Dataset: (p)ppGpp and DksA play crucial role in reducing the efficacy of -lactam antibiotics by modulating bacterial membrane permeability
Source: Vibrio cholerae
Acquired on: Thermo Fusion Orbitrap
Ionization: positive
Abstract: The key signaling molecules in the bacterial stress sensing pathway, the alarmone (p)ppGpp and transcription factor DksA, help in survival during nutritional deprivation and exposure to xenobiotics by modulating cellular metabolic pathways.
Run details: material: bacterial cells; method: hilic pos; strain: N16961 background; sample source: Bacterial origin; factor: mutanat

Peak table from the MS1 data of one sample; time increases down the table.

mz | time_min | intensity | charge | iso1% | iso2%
363.7096 | 3.21 | 1.8e4 | - | - | -
336.0706 | 3.21 | 1.7e4 | - | - | -
486.5533 | 3.21 | 1.7e4 | - | - | -
112.1205 | 3.21 | 1.6e4 | - | - | -
373.8013 | 3.21 | 1.6e4 | - | - | -
289.7771 | 3.21 | 1.6e4 | - | - | -
484.5558 | 3.21 | 1.5e4 | - | - | -
223.1355 | 3.21 | 1.5e4 | - | - | -
371.8041 | 3.21 | 1.3e4 | - | - | -
410.6234 | 3.21 | 1.3e4 | - | - | -
505.6926 | 3.21 | 1.3e4 | - | - | -
357.8275 | 3.21 | 1.2e4 | - | - | -
355.8301 | 3.21 | 1.2e4 | - | - | -
186.8282 | 3.21 | 1.2e4 | - | - | -
189.9604 | 3.21 | 1.1e4 | - | - | -
523.6637 | 3.21 | 1.1e4 | - | - | -
372.0930 | 3.21 | 1.1e4 | - | - | -
472.5764 | 3.21 | 1.1e4 | - | - | -
112.0628 | 3.21 | 1.1e4 | - | - | -
111.9806 | 3.21 | 1.0e4 | - | - | -
507.6899 | 3.21 | 1.0e4 | - | - | -
431.7602 | 3.21 | 9.9e3 | - | - | -
286.2377 | 3.21 | 8.8e3 | - | - | -
223.2898 | 3.21 | 8.7e3 | - | - | -
215.8446 | 3.21 | 8.5e3 | - | - | -
365.7073 | 3.21 | 7.1e3 | - | - | -
222.8975 | 3.21 | 6.7e3 | - | - | -
115.0754 | 3.21 | 5.5e3 | - | - | -
205.0858 | 3.21 | 5.5e3 | - | - | -
334.6934 | 3.24 | 2.9e4 | - | - | -
338.6879 | 3.24 | 2.7e4 | - | - | -
244.7869 | 3.24 | 2.5e4 | - | - | -
470.5791 | 3.24 | 2.3e4 | - | - | -
320.7166 | 3.24 | 2.3e4 | - | - | -
318.7195 | 3.24 | 2.0e4 | - | - | -
468.5819 | 3.24 | 1.8e4 | - | - | -
396.6467 | 3.24 | 1.5e4 | - | - | -
412.6207 | 3.24 | 1.5e4 | - | - | -
243.1828 | 3.24 | 1.4e4 | - | - | -
394.6493 | 3.24 | 1.3e4 | - | - | -
361.7123 | 3.24 | 1.2e4 | - | - | -
94.0401 | 3.24 | 1.2e4 | - | - | -
188.8252 | 3.24 | 1.0e4 | - | - | -
264.9987 | 3.24 | 9.8e3 | - | - | -
466.5848 | 3.24 | 8.4e3 | - | - | -
283.8948 | 3.24 | 8.0e3 | - | - | -
218.9432 | 3.27 | 1.7e4 | - | - | -
309.2466 | 3.27 | 5.6e3 | - | - | -
123.0917 | 3.27 | 5.5e3 | - | - | -
314.2172 | 3.27 | 5.3e3 | - | - | -
418.0872 | 3.30 | 8.3e4 | - | - | -
418.9324 | 3.30 | 4.5e4 | - | - | -
477.3089 | 3.30 | 3.5e4 | 1 | 33 | -
339.1412 | 3.30 | 3.4e4 | - | - | -
512.8677 | 3.30 | 2.5e4 | - | - | -
420.9299 | 3.30 | 2.5e4 | - | - | -
530.8390 | 3.30 | 2.5e4 | - | - | -
445.9514 | 3.30 | 2.5e4 | - | - | -
402.1133 | 3.30 | 2.4e4 | - | - | -
514.8649 | 3.30 | 2.1e4 | - | - | -
528.8417 | 3.30 | 2.0e4 | - | - | -
136.0216 | 3.30 | 1.6e4 | - | - | -
454.9092 | 3.30 | 1.4e4 | - | - | -
532.8362 | 3.30 | 1.4e4 | - | - | -
242.1387 | 3.30 | 1.3e4 | - | - | -
456.9065 | 3.30 | 1.2e4 | - | - | -
800.9171 | 3.30 | 8.0e3 | - | - | -
429.9775 | 3.30 | 6.2e3 | - | - | -
722.9898 | 3.33 | 6.9e4 | 1 | 27 | 83
365.0026 | 3.33 | 5.2e4 | - | - | -
189.0870 | 3.33 | 3.4e4 | - | - | -
707.0158 | 3.33 | 3.0e4 | - | - | -
407.9955 | 3.33 | 2.8e4 | - | - | -
378.1157 | 3.33 | 2.5e4 | - | - | -
709.0128 | 3.33 | 2.4e4 | - | - | -
366.9997 | 3.33 | 2.0e4 | - | - | -
348.3110 | 3.33 | 1.7e4 | - | - | -
381.1283 | 3.33 | 1.6e4 | - | - | -
211.0688 | 3.33 | 1.1e4 | - | - | -
392.0215 | 3.33 | 9.5e3 | - | - | -
750.0092 | 3.33 | 8.9e3 | - | - | -
494.8623 | 3.33 | 8.8e3 | - | - | -
130.0499 | 3.33 | 7.1e3 | - | - | -
136.1050 | 3.33 | 6.5e3 | - | - | -
75.0999 | 3.33 | 6.0e3 | - | - | -
227.0429 | 3.36 | 5.9e4 | - | - | -
220.1180 | 3.36 | 4.3e4 | - | - | -
167.0815 | 3.36 | 2.0e4 | - | - | -
991.0704 | 3.36 | 1.8e4 | 1 | 43 | -
144.0656 | 3.36 | 1.8e4 | - | - | -
635.0803 | 3.36 | 1.8e4 | - | - | -
293.0745 | 3.36 | 9.8e3 | - | - | -
762.9434 | 3.36 | 5.6e3 | - | - | -
137.0306 | 3.39 | 2.1e4 | - | - | -
430.1568 | 3.39 | 2.1e4 | - | - | -
137.1398 | 3.39 | 1.7e4 | - | - | -
137.0603 | 3.39 | 1.7e4 | - | - | -
843.2053 | 3.39 | 1.3e4 | - | - | -
297.2172 | 3.39 | 8.8e3 | - | - | -
269.0474 | 3.39 | 8.4e3 | - | - | -
